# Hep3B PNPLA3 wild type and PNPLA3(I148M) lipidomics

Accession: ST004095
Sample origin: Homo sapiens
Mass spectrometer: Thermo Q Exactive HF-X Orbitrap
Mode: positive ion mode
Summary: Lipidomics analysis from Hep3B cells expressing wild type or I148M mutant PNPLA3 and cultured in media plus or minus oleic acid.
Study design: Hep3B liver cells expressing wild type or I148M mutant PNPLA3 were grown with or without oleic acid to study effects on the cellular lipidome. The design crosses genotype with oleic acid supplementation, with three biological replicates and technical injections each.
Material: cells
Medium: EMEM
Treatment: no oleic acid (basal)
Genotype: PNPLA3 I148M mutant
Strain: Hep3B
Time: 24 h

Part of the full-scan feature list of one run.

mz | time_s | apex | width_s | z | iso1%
891.5956 | 800 | 1.7e6 | 7 | 1 | 70
804.6210 | 800 | 1.1e6 | 16 | - | -
843.5925 | 800 | 5.4e5 | 11 | - | -
913.5773 | 800 | 5.3e5 | 6 | - | -
798.5413 | 801 | 2.2e6 | 25 | - | -
944.5576 | 801 | 6.9e5 | 14 | - | -
874.6316 | 801 | 5.1e5 | 13 | - | -
818.6062 | 802 | 3.4e6 | 15 | 1 | 58
771.6369 | 803 | 1.0e6 | 15 | - | -
829.6787 | 803 | 7.1e5 | 16 | 1 | 57
1106.7560 | 804 | 1.0e6 | 8 | 1 | 77
1323.0429 | 804 | 9.7e5 | 7 | 1 | 66
767.6028 | 805 | 5.1e5 | 11 | - | -
1103.9397 | 806 | 3.2e6 | 5 | 1 | 92
558.5094 | 806 | 2.5e6 | 7 | 1 | 44
579.4384 | 806 | 2.2e6 | 6 | 1 | 34
1349.0598 | 806 | 1.5e6 | 7 | 1 | 93
1309.8358 | 806 | 1.4e6 | 7 | 1 | 76
523.4721 | 806 | 1.3e6 | 6 | 1 | 32
691.5273 | 806 | 1.2e6 | 5 | - | -
658.5943 | 806 | 7.4e5 | 14 | - | -
563.4645 | 806 | 6.7e6 | 6 | 1 | 38
745.6217 | 806 | 6.6e6 | 17 | 1 | 45
806.5683 | 806 | 3.5e6 | 10 | 1 | 53
285.2422 | 806 | 1.8e6 | 7 | - | -
1331.8187 | 806 | 6.1e5 | 7 | 1 | 73
850.6315 | 807 | 2.4e6 | 28 | - | -
1129.9558 | 807 | 2.1e6 | 6 | 1 | 70
848.6167 | 807 | 1.4e6 | 12 | 1 | 53
779.5740 | 807 | 1.3e6 | 11 | - | -
1006.8606 | 807 | 9.5e5 | 58 | - | -
1326.8627 | 807 | 8.5e5 | 7 | 1 | 85
838.5580 | 807 | 6.1e5 | 33 | - | -
877.6509 | 807 | 5.5e5 | 9 | - | -
1097.7676 | 809 | 9.0e5 | 7 | 1 | 60
706.5381 | 810 | 2.2e6 | 35 | - | -
680.4801 | 810 | 1.2e6 | 65 | - | -
1102.7220 | 810 | 9.2e5 | 7 | 1 | 61
707.4917 | 810 | 5.7e5 | 5 | - | -
1080.7401 | 811 | 4.6e6 | 8 | 1 | 67
605.4542 | 811 | 2.0e6 | 12 | 1 | 47
846.5992 | 811 | 7.3e5 | 14 | - | -
655.4694 | 812 | 4.9e6 | 7 | 1 | 44
851.6343 | 812 | 1.4e6 | 31 | - | -
876.6466 | 812 | 6.8e5 | 19 | - | -
1282.0193 | 812 | 6.1e5 | 5 | 1 | 85
862.6312 | 813 | 5.1e6 | 16 | - | -
584.5247 | 813 | 5.0e6 | 8 | 1 | 38
313.2734 | 813 | 4.1e6 | 8 | 1 | 19
1155.9705 | 813 | 2.2e6 | 7 | 1 | 70
617.5137 | 813 | 2.1e6 | 6 | 1 | 44
1205.9859 | 813 | 1.8e6 | 5 | 1 | 69
287.2367 | 813 | 6.6e5 | 7 | - | -
782.6066 | 813 | 6.0e5 | 16 | - | -
1425.0890 | 813 | 5.8e5 | 9 | 1 | 122
1258.0150 | 813 | 5.6e5 | 10 | 1 | 119
1256.0034 | 813 | 5.0e5 | 4 | - | -
339.2891 | 814 | 3.0e6 | 9 | 1 | 29
311.2578 | 814 | 2.5e6 | 6 | 1 | 14
643.5291 | 814 | 1.8e6 | 9 | 1 | 39
549.4876 | 814 | 1.6e6 | 8 | 1 | 56
1181.9861 | 814 | 1.5e6 | 7 | 1 | 75
1232.0023 | 814 | 1.4e6 | 6 | 1 | 114
361.2734 | 814 | 1.2e6 | 7 | - | -
934.6372 | 814 | 1.1e6 | 6 | 1 | 61
1561.1979 | 814 | 7.2e5 | 20 | - | -
681.4847 | 815 | 4.2e6 | 9 | 1 | 48
610.5405 | 815 | 3.1e6 | 8 | - | -
616.4988 | 815 | 1.9e6 | 8 | - | -
781.5555 | 815 | 1.1e6 | 36 | - | -
617.5498 | 815 | 9.4e5 | 9 | - | -
1363.0733 | 815 | 8.9e5 | 14 | 1 | 90
575.5027 | 815 | 8.9e5 | 12 | 1 | 56
1375.0744 | 815 | 7.2e5 | 20 | 1 | 100
546.5216 | 815 | 6.3e5 | 4 | - | -
524.5399 | 815 | 3.5e6 | 7 | 1 | 43
863.6346 | 815 | 2.9e6 | 15 | - | -
797.6524 | 815 | 2.8e6 | 14 | 1 | 46
631.4696 | 815 | 1.5e6 | 8 | - | -
740.5563 | 815 | 6.9e5 | 11 | - | -
1518.1468 | 815 | 6.2e5 | 9 | 1 | 106
780.9425 | 816 | 1.0e6 | 11 | - | -
768.3348 | 816 | 8.7e5 | 18 | - | -
859.6022 | 816 | 7.1e5 | 14 | - | -
629.5501 | 817 | 5.7e6 | 7 | 1 | 49
702.5425 | 817 | 5.5e6 | 10 | 1 | 45
835.6018 | 817 | 5.2e6 | 18 | - | -
792.5506 | 817 | 4.3e6 | 8 | 1 | 49
1132.7716 | 817 | 2.8e6 | 6 | 1 | 60
754.5348 | 817 | 2.2e6 | 11 | 1 | 54
780.5508 | 817 | 1.7e6 | 35 | - | -
1540.1346 | 817 | 1.4e6 | 6 | 1 | 90
1389.0881 | 817 | 1.1e6 | 10 | 1 | 63
796.6176 | 817 | 1.1e6 | 32 | - | -
1502.1167 | 817 | 1.1e6 | 6 | 1 | 95
1149.7974 | 817 | 7.5e5 | 5 | - | -
1564.1285 | 817 | 7.3e5 | 4 | 1 | 93
653.5499 | 817 | 6.5e5 | 8 | - | -
805.8869 | 817 | 6.0e5 | 19 | - | -
819.4298 | 817 | 5.9e5 | 15 | - | -
